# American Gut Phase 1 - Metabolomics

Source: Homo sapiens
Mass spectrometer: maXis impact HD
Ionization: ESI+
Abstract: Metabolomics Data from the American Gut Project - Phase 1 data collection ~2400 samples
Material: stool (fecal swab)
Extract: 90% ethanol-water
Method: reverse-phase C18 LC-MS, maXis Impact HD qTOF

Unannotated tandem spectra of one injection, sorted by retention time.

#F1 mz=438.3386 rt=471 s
(95.0852,51)
(98.9834,461)
(105.0651,47)
(109.1030,34)
(119.0884,38)
(121.0648,571)
(121.1014,41)
(122.0705,45)
(122.0926,41)
(145.0502,34)
(154.1221,48)
(156.1025,48)
(178.1275,47)
(259.1951,44)
(295.3218,35)
(308.2381,35)
(318.2767,176)
(334.2555,44)
(336.1617,47)
(339.2303,41)
(361.3047,45)
(379.1697,54)
(435.4073,61)
(435.7303,48)
(436.2138,38)
(436.3285,106)
(436.3908,1000)
(438.3367,732)

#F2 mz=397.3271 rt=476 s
(105.0686,56)
(120.0784,48)
(145.1035,56)
(171.1374,62)
(184.1243,75)
(227.1183,64)
(283.2375,67)
(297.2546,86)
(334.0125,43)
(336.3142,67)
(381.2740,72)
(385.2873,56)
(395.2214,59)
(397.3312,1000)

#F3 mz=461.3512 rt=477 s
(85.1016,42)
(95.0830,36)
(98.9844,61)
(131.0827,50)
(197.1469,58)
(200.2516,36)
(205.1965,35)
(209.1588,53)
(219.1801,41)
(223.0705,42)
(235.2178,44)
(255.2280,33)
(263.8828,41)
(283.2647,1000)
(284.2770,133)
(293.2649,35)
(299.0548,61)
(311.2354,35)
(311.2865,41)
(312.2979,69)
(339.3105,41)
(385.3355,33)
(409.7428,42)
(430.3504,61)
(432.3386,42)
(458.3788,58)
(458.4364,41)
(459.3611,77)

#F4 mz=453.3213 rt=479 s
(119.0865,27)
(128.1044,27)
(152.0707,30)
(159.0848,27)
(171.1361,39)
(178.9438,21)
(179.0504,41)
(196.1384,40)
(216.1417,32)
(217.1936,27)
(218.1319,26)
(219.2114,39)
(228.1854,32)
(260.0522,36)
(297.1298,39)
(303.2664,23)
(333.3199,30)
(335.3463,28)
(394.3090,30)
(450.3154,39)
(450.4185,26)
(451.3955,48)
(453.3183,1000)

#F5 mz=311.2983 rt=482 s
(87.0813,11)
(97.0995,17)
(137.0532,18)
(154.1578,18)
(158.1006,12)
(159.0792,12)
(177.1647,21)
(269.2865,16)
(270.2791,17)
(276.8760,15)
(307.8966,24)
(307.9841,17)
(309.1300,13)
(309.2764,13)
(311.2943,1000)

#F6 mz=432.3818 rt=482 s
(85.0965,72)
(95.0858,46)
(97.0639,74)
(98.9846,1000)
(116.9941,77)
(122.0751,95)
(151.0778,102)
(153.8297,51)
(154.1223,596)
(155.0091,66)
(165.0930,46)
(172.1323,79)
(191.1102,46)
(195.2052,54)
(214.1311,72)
(279.2751,90)
(282.2245,56)
(283.2644,159)
(284.2671,49)
(293.2786,51)
(315.2971,95)
(381.3068,61)
(390.3172,54)
(413.3819,46)
(429.3980,84)
(430.3695,51)

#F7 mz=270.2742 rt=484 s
(107.0593,750)
(171.0599,750)
(195.1076,937)
(237.1094,1000)
(252.2677,594)
(257.7380,500)
(258.2102,782)

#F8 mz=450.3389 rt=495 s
(98.9836,151)
(99.0454,53)
(170.0952,72)
(175.0883,55)
(175.1131,40)
(175.1413,53)
(178.1698,39)
(180.0990,35)
(182.0966,51)
(183.1710,80)
(184.1134,40)
(191.1180,51)
(215.0388,45)
(218.0260,39)
(228.1014,174)
(231.1436,37)
(239.1532,37)
(242.1207,39)
(298.2905,56)
(327.2105,37)
(378.2532,61)
(402.3747,109)
(404.3327,71)
(421.3652,42)
(423.0091,45)
(447.2967,37)
(448.3831,84)
(450.3377,1000)

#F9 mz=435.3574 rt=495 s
(98.9844,1000)
(116.9953,108)
(267.1714,38)

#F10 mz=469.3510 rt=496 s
(83.0855,48)
(86.0938,51)
(95.0850,116)
(133.0882,97)
(159.0805,68)
(180.1396,54)
(218.1631,45)
(235.2464,74)
(237.0661,62)
(239.1531,71)
(250.1058,65)
(257.1326,85)
(281.1903,51)
(348.2892,85)
(365.3441,77)
(376.2849,68)
(381.3641,125)
(393.3639,77)
(403.2761,85)
(411.3499,68)
(466.3634,151)
(466.4996,176)
(466.5407,435)
(467.3023,105)
(467.4319,116)
(467.5363,233)
(469.3475,1000)

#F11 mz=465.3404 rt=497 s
(89.0589,271)
(98.9837,486)
(116.9945,306)
(126.0258,333)
(171.1367,194)
(174.1347,160)
(177.1142,201)
(187.1464,201)
(199.1675,1000)
(203.1148,215)
(209.0038,278)
(219.2095,285)
(224.0627,319)
(227.1979,312)
(236.0902,167)
(269.8028,167)
(285.0079,174)
(293.1076,424)
(295.1993,174)
(297.0916,215)
(304.1624,174)
(403.3273,181)
(419.3947,312)
(439.7171,188)
(450.3988,243)
(462.4117,639)
(463.3659,174)
(463.4135,507)

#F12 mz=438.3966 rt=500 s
(85.1013,46)
(95.0512,38)
(98.9841,523)
(116.9951,114)
(121.0641,59)
(124.1067,32)
(138.1169,43)
(138.1412,35)
(154.1243,1000)
(155.1285,149)
(172.1373,46)
(227.1977,50)
(233.1689,32)
(247.0544,31)
(255.2275,41)
(257.2308,31)
(267.1761,36)
(308.2384,31)
(309.2441,35)
(311.2356,38)
(317.3170,42)
(382.3379,38)
(436.3985,531)
(438.3973,385)

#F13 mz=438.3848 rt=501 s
(80.9717,39)
(83.0847,46)
(98.9835,925)
(99.0054,49)
(116.9931,54)
(133.0679,70)
(137.0976,49)
(154.1241,415)
(156.1358,39)
(160.1130,37)
(162.9111,68)
(171.1339,37)
(173.1166,39)
(195.1788,53)
(200.1698,61)
(254.2028,37)
(259.2029,39)
(279.1384,41)
(283.2167,53)
(322.2536,41)
(336.2657,39)
(392.3553,41)
(401.3463,59)
(410.1895,41)
(423.3161,53)
(435.3822,51)
(435.4690,51)
(436.3939,1000)

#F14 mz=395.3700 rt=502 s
(81.0691,53)
(109.0992,103)
(118.0728,53)
(125.1395,83)
(133.1010,194)
(137.0975,60)
(138.1290,113)
(143.0841,93)
(144.0922,76)
(145.1030,113)
(159.1105,63)
(161.1157,55)
(166.1238,544)
(167.1234,65)
(175.1469,50)
(219.1720,81)
(227.2040,96)
(255.2160,126)
(271.1624,73)
(334.1333,55)
(337.3573,111)
(343.3387,121)
(376.3609,1000)
(377.3579,257)
(378.1661,53)
(380.3918,53)
(393.2025,123)
(395.3683,529)

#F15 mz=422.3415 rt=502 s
(81.0511,46)
(83.0854,44)
(87.0448,50)
(97.0622,50)
(100.0751,64)
(103.0537,48)
(109.1006,75)
(115.0786,58)
(121.0645,245)
(122.0655,67)
(134.1010,56)
(154.1149,52)
(159.0806,48)
(159.1318,64)
(175.0084,71)
(188.1023,54)
(223.1980,58)
(225.1037,69)
(227.2031,50)
(247.2461,83)
(293.2085,67)
(314.3011,52)
(361.3414,79)
(362.3380,58)
(402.3646,46)
(419.3690,65)
(420.3241,56)
(422.3414,1000)

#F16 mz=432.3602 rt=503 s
(95.0849,36)
(98.9838,779)
(116.9936,39)
(151.0772,208)
(152.0821,76)
(153.0597,55)
(161.0607,51)
(163.0776,53)
(163.1115,46)
(164.0843,299)
(165.0606,39)
(173.0960,34)
(176.0845,69)
(189.0931,292)
(190.0986,50)
(191.1078,1000)
(192.1077,74)
(193.1059,49)
(203.1065,31)
(207.1050,37)
(229.0121,35)
(267.0953,45)
(297.1734,34)
(413.3546,46)
(414.3488,40)
(415.3527,33)
(430.3189,39)
(432.3604,926)

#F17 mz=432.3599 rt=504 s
(81.0713,58)
(98.9845,498)
(135.0777,35)
(151.0767,85)
(152.0820,58)
(161.1090,31)
(163.0763,33)
(164.0834,402)
(165.0856,35)
(174.0993,31)
(176.0799,92)
(189.0925,97)
(190.0963,57)
(191.1062,1000)
(192.1104,104)
(267.1721,40)
(414.3504,31)
(432.3598,825)

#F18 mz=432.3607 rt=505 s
(83.0839,56)
(98.9839,917)
(116.9953,108)
(135.0770,99)
(137.0627,56)
(151.0742,290)
(152.0795,75)
(154.0997,54)
(163.0773,50)
(163.1121,70)
(164.0837,158)
(165.0926,56)
(170.0442,45)
(173.0968,49)
(176.0851,70)
(189.0914,73)
(191.0689,39)
(191.1070,990)
(192.1102,130)
(267.1667,65)
(389.3643,39)
(413.3343,45)
(414.3543,88)
(416.3564,75)
(430.3263,48)
(430.3734,53)
(430.4532,44)
(432.3581,1000)

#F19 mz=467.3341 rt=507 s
(98.9874,51)
(109.1023,38)
(116.0775,34)
(121.0647,20)
(126.0233,29)
(127.0792,27)
(128.0234,25)
(135.1180,30)
(141.0730,25)
(179.1162,24)
(188.1520,20)
(211.1538,20)
(236.2076,24)
(249.0918,29)
(265.0816,32)
(284.2741,21)
(296.8475,30)
(305.1647,20)
(347.3270,21)
(367.7155,20)
(407.2982,25)
(449.3692,36)
(464.2928,42)
(464.5204,24)
(465.2374,28)
(465.3558,22)
(465.4280,76)
(467.3318,1000)

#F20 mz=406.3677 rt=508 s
(95.0854,61)
(98.9841,90)
(99.0826,106)
(108.9597,87)
(149.1305,103)
(150.1315,109)
(151.0751,151)
(154.1242,189)
(166.1237,67)
(195.1138,67)
(204.1079,93)
(209.1416,135)
(228.2026,80)
(270.2928,83)
(282.2730,54)
(313.2021,54)
(392.3323,61)
(396.0420,54)
(403.3822,58)
(404.3578,83)
(406.3660,1000)

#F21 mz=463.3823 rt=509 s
(98.9838,204)
(116.9955,44)
(126.0894,46)
(133.0833,48)
(185.0957,48)
(189.1629,44)
(193.0110,53)
(195.0676,63)
(195.1237,46)
(216.0918,52)
(224.0632,57)
(225.0450,44)
(227.1957,46)
(230.9809,46)
(241.1825,50)
(263.1676,48)
(265.1681,66)
(277.2021,55)
(285.1772,66)
(302.8228,44)
(311.2944,1000)
(312.2987,238)
(347.0637,50)
(387.2916,48)
(405.3405,68)
(433.3754,55)
(446.3729,79)
(463.3831,221)

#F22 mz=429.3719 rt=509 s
(109.0971,87)
(139.1497,74)
(147.1146,93)
(151.0771,90)
(165.0844,93)
(166.0916,77)
(175.1156,83)
(189.1633,80)
(193.1276,99)
(201.0918,112)
(207.0990,87)
(221.2252,90)
(231.2132,106)
(238.9972,122)
(249.2252,77)
(253.1836,122)
(267.0874,109)
(288.2792,103)
(311.2964,96)
(315.2081,90)
(341.3118,99)
(390.7388,96)
(410.9297,93)
(411.3630,321)
(412.8954,77)
(427.2822,74)
(427.3102,208)
(429.3706,1000)

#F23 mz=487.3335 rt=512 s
(99.0832,61)
(122.0689,99)
(133.0842,104)
(156.0991,141)
(186.1262,83)
(187.0539,77)
(195.1252,75)
(235.1984,64)
(259.2313,67)
(262.7857,61)
(263.0812,293)
(263.2125,69)
(264.0862,77)
(309.2807,165)
(312.1975,64)
(312.2971,75)
(319.1461,421)
(319.2927,64)
(320.1484,315)
(333.0930,69)
(375.2115,1000)
(376.2070,245)
(431.2703,301)
(432.2762,165)
(433.2893,67)
(443.3477,67)
(484.3425,91)
(484.4079,248)

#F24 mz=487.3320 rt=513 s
(82.0750,98)
(123.1163,156)
(135.0838,98)
(148.1228,81)
(187.0100,101)
(188.0560,88)
(192.1408,117)
(201.1198,117)
(205.1227,81)
(241.2081,85)
(263.0839,606)
(264.0882,228)
(267.2155,81)
(284.1679,91)
(319.1506,283)
(334.3068,91)
(375.1636,98)
(375.2059,1000)
(376.2188,368)
(379.2606,107)
(431.2727,202)
(431.3562,88)
(453.3579,98)
(484.3945,257)
(484.4435,107)
(485.3484,140)
(485.4016,231)
(487.3281,733)

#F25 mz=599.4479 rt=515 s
(81.0321,131)
(87.0441,108)
(115.1133,168)
(116.1173,62)
(117.0888,154)
(118.0917,33)
(173.1557,218)
(174.1519,64)
(175.1322,110)
(185.1365,157)
(203.1251,37)
(214.1558,111)
(219.1765,37)
(227.2019,68)
(231.1987,49)
(233.1791,61)
(234.1833,34)
(272.2012,74)
(279.2321,109)
(297.2445,37)
(311.2217,31)
(315.2553,31)
(369.2629,38)
(371.2310,33)
(429.1765,33)
(563.3932,44)
(597.4473,46)
(599.4501,1000)

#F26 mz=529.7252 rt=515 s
(83.0849,92)
(99.0788,106)
(108.0838,109)
(109.1035,135)
(115.0767,373)
(117.0903,977)
(118.0983,182)
(121.0989,116)
(121.1434,109)
(146.1169,214)
(157.1356,109)
(175.1318,1000)
(176.1382,281)
(177.1410,172)
(214.1192,106)
(231.1713,145)
(233.1786,287)
(234.1792,221)
(291.2116,182)
(291.2455,155)
(309.2171,135)
(323.2888,109)
(349.2579,158)
(350.2595,142)
(368.2730,106)
(490.4880,102)
(527.3890,330)
(527.4274,109)

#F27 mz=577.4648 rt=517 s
(81.0324,36)
(86.0611,197)
(89.0593,43)
(115.0745,36)
(117.0574,38)
(117.0932,169)
(131.0977,52)
(133.0843,62)
(144.1042,75)
(175.1265,40)
(177.1105,41)
(202.1427,56)
(233.1910,52)
(234.1888,42)
(279.2340,54)
(283.2617,44)
(293.2473,56)
(311.2965,35)
(339.3252,1000)
(340.3296,261)
(341.3374,40)
(449.3671,38)
(477.4088,43)
(541.4522,48)
(557.4540,32)
(558.4648,52)
(559.4818,106)
(575.4124,72)

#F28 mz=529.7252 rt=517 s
(89.0607,66)
(101.0973,72)
(108.0846,112)
(109.1023,68)
(115.0742,171)
(117.0906,980)
(118.0964,103)
(146.1130,202)
(157.1240,101)
(166.1277,79)
(175.1017,112)
(175.1323,627)
(176.1400,189)
(204.1611,101)
(227.2085,68)
(228.2054,77)
(231.1259,83)
(231.2171,64)
(233.1740,158)
(243.1963,75)
(291.2180,213)
(311.3023,101)
(312.3028,70)
(339.3268,1000)
(340.3305,138)
(353.3122,68)
(465.4395,75)
(527.3914,158)

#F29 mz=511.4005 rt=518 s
(99.1179,46)
(132.0436,53)
(133.0872,51)
(137.1357,28)
(146.1673,31)
(175.1182,39)
(193.7827,46)
(209.1545,42)
(227.0623,34)
(256.3062,67)
(266.2551,29)
(331.3233,39)
(359.2134,36)
(375.4027,45)
(426.3418,37)
(452.3614,33)
(462.4133,88)
(508.3608,70)
(508.4108,62)
(508.4538,40)
(508.5426,51)
(508.5778,37)
(509.3229,36)
(509.3737,42)
(509.4626,45)
(509.5573,33)
(509.6013,81)
(511.4000,1000)

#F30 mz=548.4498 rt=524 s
(87.0812,61)
(97.1007,61)
(108.0846,103)
(115.0741,95)
(117.0915,1000)
(146.1149,68)
(166.1273,68)
(171.1369,377)
(175.1336,731)
(199.1688,758)
(200.1730,195)
(204.1533,105)
(227.2007,894)
(228.2051,83)
(233.1759,322)
(255.2329,227)
(291.2173,164)
(311.2843,69)
(381.2785,78)
(402.2182,68)
(407.2911,76)
(408.8110,80)
(527.5204,63)
(545.4756,91)
(546.3809,64)
(546.4817,64)
(546.5264,68)
(548.4529,83)

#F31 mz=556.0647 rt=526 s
(81.0319,146)
(83.0753,33)
(87.0414,85)
(99.0793,90)
(117.0906,215)
(121.1002,63)
(175.1351,196)
(177.1144,33)
(186.1243,123)
(204.1517,57)
(206.1356,36)
(227.1987,78)
(233.1728,122)
(235.2028,46)
(244.1632,122)
(253.2188,33)
(255.1755,34)
(264.2366,54)
(297.2613,31)
(349.2531,46)
(388.9372,38)
(389.2494,57)
(445.2812,56)
(517.3891,36)
(538.5360,32)
(553.4067,1000)
(553.5266,35)
(554.4136,546)

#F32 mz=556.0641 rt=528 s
(81.0326,98)
(97.1002,82)
(101.0971,134)
(115.0772,177)
(117.0906,1000)
(146.1167,79)
(157.1041,94)
(175.1333,803)
(186.1246,569)
(195.8042,115)
(215.1433,307)
(221.8376,87)
(227.2054,120)
(228.2103,118)
(233.1747,201)
(244.1657,206)
(255.1579,134)
(271.2692,129)
(273.1838,82)
(291.2278,76)
(292.2239,84)
(349.2646,86)
(389.2476,96)
(429.2853,115)
(487.3251,127)
(553.4219,309)
(554.4117,233)
(554.4760,132)

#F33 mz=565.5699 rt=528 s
(81.0316,270)
(109.1003,180)
(117.0908,304)
(136.0540,107)
(183.0823,128)
(251.1897,107)
(264.2694,128)
(281.2966,401)
(282.2790,1000)
(283.2836,478)
(299.3058,391)
(310.3125,879)
(311.3125,291)
(327.3397,242)
(328.1878,121)
(342.2173,104)
(380.7481,128)
(473.3290,138)
(487.8264,111)
(496.2114,159)
(497.3945,121)
(546.5279,107)
(548.5253,111)
(550.5269,166)
(562.3754,128)
(562.4916,107)
(563.4933,166)
(565.5652,924)

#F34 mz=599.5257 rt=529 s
(81.0325,107)
(86.0605,1000)
(87.0431,177)
(117.0925,397)
(118.0967,107)
(123.1142,180)
(166.1260,99)
(175.1335,209)
(176.1338,104)
(189.1287,107)
(227.1996,203)
(233.0038,104)
(233.1732,226)
(246.2283,101)
(260.1838,145)
(263.2436,241)
(279.2479,101)
(281.2426,252)
(282.2563,125)
(299.2583,750)
(300.2674,270)
(319.2122,148)
(320.2514,104)
(349.2599,130)
(596.4603,116)
(596.6186,116)
(597.4356,264)
(597.5952,128)

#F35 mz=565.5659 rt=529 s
(81.0320,114)
(115.0784,70)
(117.0906,127)
(121.1049,57)
(139.1068,64)
(168.1274,62)
(175.1149,64)
(175.1326,119)
(185.1194,62)
(271.1188,61)
(281.2935,135)
(282.2804,1000)
(283.2636,74)
(284.2980,57)
(300.2948,64)
(309.3328,189)
(310.3110,811)
(311.3077,182)
(327.3333,240)
(329.3496,61)
(342.7211,62)
(425.1789,66)
(548.3456,57)
(555.1343,62)
(562.3333,104)
(563.3234,119)
(563.3768,61)
(565.5635,670)

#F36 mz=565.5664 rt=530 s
(101.0965,64)
(101.9009,77)
(117.0923,172)
(146.1089,55)
(155.1086,53)
(159.0960,58)
(175.0948,80)
(175.1270,97)
(261.2128,62)
(281.2967,398)
(282.2805,1000)
(282.3283,82)
(283.2824,141)
(285.2520,71)
(299.3021,182)
(300.8289,66)
(309.3233,104)
(310.3103,980)
(311.3163,234)
(313.3305,86)
(327.3421,325)
(491.4497,78)
(516.3172,57)
(550.5072,55)
(562.3298,141)
(563.3744,78)
(563.4942,77)
(565.5630,940)

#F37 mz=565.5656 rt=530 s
(85.1017,41)
(89.0654,41)
(108.0732,45)
(117.0912,79)
(138.9787,52)
(175.1527,43)
(186.2319,42)
(207.1317,45)
(273.1891,72)
(281.2922,83)
(281.3303,43)
(282.2795,1000)
(282.3291,48)
(283.2838,256)
(286.7556,49)
(299.3054,241)
(300.2979,40)
(302.2076,40)
(309.3268,110)
(310.3123,611)
(311.3163,150)
(327.3353,121)
(328.3416,85)
(395.1559,40)
(545.4757,58)
(562.4853,39)
(562.6524,40)
(565.5635,764)

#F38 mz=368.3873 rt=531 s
(81.0707,56)
(83.0847,49)
(93.0704,62)
(95.0870,76)
(151.0275,51)
(159.1168,40)
(172.1757,58)
(183.1672,76)
(188.1432,53)
(189.1241,49)
(237.1240,51)
(256.2537,69)
(350.3282,36)
(368.3913,1000)

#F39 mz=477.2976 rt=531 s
(98.9845,1000)
(109.1038,86)
(116.9959,90)
(147.0800,93)
(194.1607,83)
(227.2077,135)
(240.0094,83)
(240.1772,121)
(255.2814,79)
(261.2045,72)
(265.2218,72)
(267.1801,224)
(268.1807,97)
(277.2181,79)
(283.2644,121)
(305.2704,79)
(314.2648,114)
(321.2494,69)
(351.3573,107)
(365.1659,176)
(421.2280,141)
(429.3856,76)
(435.3598,179)
(437.3716,83)
(457.3561,86)
(475.3763,76)
(475.4198,103)
(475.4789,76)

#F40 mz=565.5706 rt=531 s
(87.0431,40)
(117.0934,108)
(119.0846,46)
(122.0595,35)
(146.1125,39)
(159.1009,39)
(175.1290,78)
(196.1384,40)
(281.2982,102)
(282.2807,1000)
(283.2826,234)
(296.2902,80)
(298.2760,46)
(299.3067,198)
(300.3101,60)
(309.3241,142)
(310.3117,928)
(311.3168,202)
(312.2959,39)
(312.3282,39)
(327.3351,101)
(328.3470,37)
(340.3266,31)
(371.2509,33)
(426.3395,31)
(562.3311,32)
(565.5687,805)

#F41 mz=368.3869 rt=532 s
(81.0690,60)
(93.0699,51)
(102.0930,51)
(117.0825,55)
(142.1158,62)
(144.1377,128)
(172.1693,68)
(183.1841,44)
(184.1683,68)
(199.1472,51)
(206.9986,44)
(235.1763,66)
(239.1845,46)
(313.3143,40)
(327.3563,46)
(354.9964,49)
(366.3713,40)
(368.3897,1000)

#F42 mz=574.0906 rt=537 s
(81.0319,251)
(99.0797,99)
(108.0860,54)
(117.0906,1000)
(118.0961,85)
(135.1004,91)
(146.1141,90)
(157.1002,74)
(175.1343,226)
(176.1306,51)
(186.1243,358)
(204.1581,147)
(207.1732,56)
(215.1458,214)
(227.2039,85)
(233.1762,200)
(234.8337,57)
(285.2238,54)
(291.2198,150)
(302.7091,84)
(311.2934,122)
(313.2019,57)
(360.2383,54)
(389.2355,73)
(390.3551,53)
(447.2874,70)
(541.4533,50)
(545.3772,62)

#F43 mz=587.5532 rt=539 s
(83.0851,65)
(87.0449,61)
(95.0870,63)
(117.0704,63)
(119.0813,61)
(145.1036,63)
(159.1217,70)
(175.1355,124)
(180.0920,58)
(215.1045,75)
(229.1092,58)
(232.1797,63)
(233.1677,89)
(245.9370,56)
(266.2871,152)
(284.2967,100)
(301.2146,59)
(311.2938,119)
(344.3161,68)
(345.2311,59)
(371.2554,66)
(548.5331,164)
(566.5466,126)
(567.5568,89)
(584.5666,73)
(585.4294,61)
(585.5718,59)
(587.5482,1000)

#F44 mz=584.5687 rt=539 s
(81.0328,281)
(81.0707,339)
(87.0415,292)
(117.0996,281)
(118.0965,181)
(131.0824,292)
(175.1354,625)
(176.1400,374)
(179.1776,193)
(200.9714,304)
(201.1700,205)
(244.1691,521)
(247.8292,199)
(255.1526,193)
(266.2810,263)
(283.2796,246)
(284.2948,550)
(292.2287,211)
(295.1789,187)
(302.7069,275)
(438.2890,193)
(505.3341,187)
(545.3721,187)
(549.5482,275)
(564.5563,199)
(566.5508,1000)
(581.4153,345)
(582.4713,304)

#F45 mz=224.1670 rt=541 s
(109.0936,52)
(123.1167,47)
(124.1217,70)
(125.9647,56)
(135.1161,54)
(152.1095,43)
(154.1271,47)
(193.1760,56)
(206.1536,157)
(207.2198,87)
(207.7829,35)
(224.1660,1000)

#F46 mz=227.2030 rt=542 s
(85.1012,73)
(175.1484,43)
(179.1808,67)
(181.9518,59)
(184.2074,111)
(185.2108,65)
(209.1882,46)
(210.9135,97)
(227.2017,1000)

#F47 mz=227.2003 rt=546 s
(83.0861,66)
(113.9452,66)
(178.9459,66)
(204.9696,58)
(227.1995,1000)

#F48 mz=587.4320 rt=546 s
(83.0894,83)
(87.0452,74)
(99.0821,142)
(101.0975,89)
(108.0890,92)
(115.0804,92)
(117.0913,915)
(118.0938,53)
(146.1147,236)
(175.1334,1000)
(176.1350,121)
(204.1486,103)
(223.1535,50)
(226.1369,44)
(233.1766,194)
(235.2478,47)
(288.9933,44)
(291.2157,83)
(292.2180,57)
(309.2257,57)
(311.2908,79)
(407.2978,53)
(532.2569,48)
(538.4354,57)
(566.6109,48)
(585.4760,65)
(585.5175,53)
(585.9043,48)

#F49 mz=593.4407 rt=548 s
(81.0300,209)
(108.0859,157)
(117.0923,1000)
(118.0923,94)
(137.1051,100)
(138.1392,74)
(165.0930,62)
(175.1352,272)
(186.0611,109)
(186.1248,199)
(215.1447,206)
(233.1753,326)
(236.2386,156)
(244.1602,62)
(264.2691,122)
(282.2183,65)
(291.2236,142)
(292.2997,87)
(309.2242,70)
(309.3261,84)
(310.3086,288)
(311.2956,141)
(349.2817,64)
(360.2522,65)
(389.2556,152)
(487.2516,64)
(505.3481,94)
(555.5217,90)

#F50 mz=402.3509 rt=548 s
(121.0659,35)
(123.0435,39)
(124.0544,40)
(136.0523,135)
(137.0592,520)
(138.0671,122)
(150.0664,100)
(151.0662,25)
(152.0791,43)
(154.1286,39)
(163.0762,38)
(167.1271,28)
(173.1019,23)
(177.0926,297)
(178.0981,41)
(191.1076,69)
(192.1040,44)
(195.1175,36)
(248.1884,35)
(261.1833,26)
(305.2466,38)
(318.0774,39)
(386.3000,31)
(400.2665,49)
(400.3623,55)
(402.3512,1000)

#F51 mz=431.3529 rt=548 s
(83.0887,106)
(95.0867,71)
(98.9840,976)
(135.1214,61)
(137.0575,59)
(139.0770,69)
(151.0754,102)
(152.1331,69)
(165.0525,75)
(167.0295,57)
(167.0703,358)
(171.1203,86)
(175.1147,67)
(177.0528,59)
(177.0811,69)
(179.0739,179)
(181.0822,57)
(187.1158,83)
(189.0924,124)
(191.0395,63)
(207.1021,112)
(215.1816,59)
(270.1149,67)
(360.2821,59)
(382.2151,94)
(429.2847,83)
(429.3151,104)
(431.3572,1000)
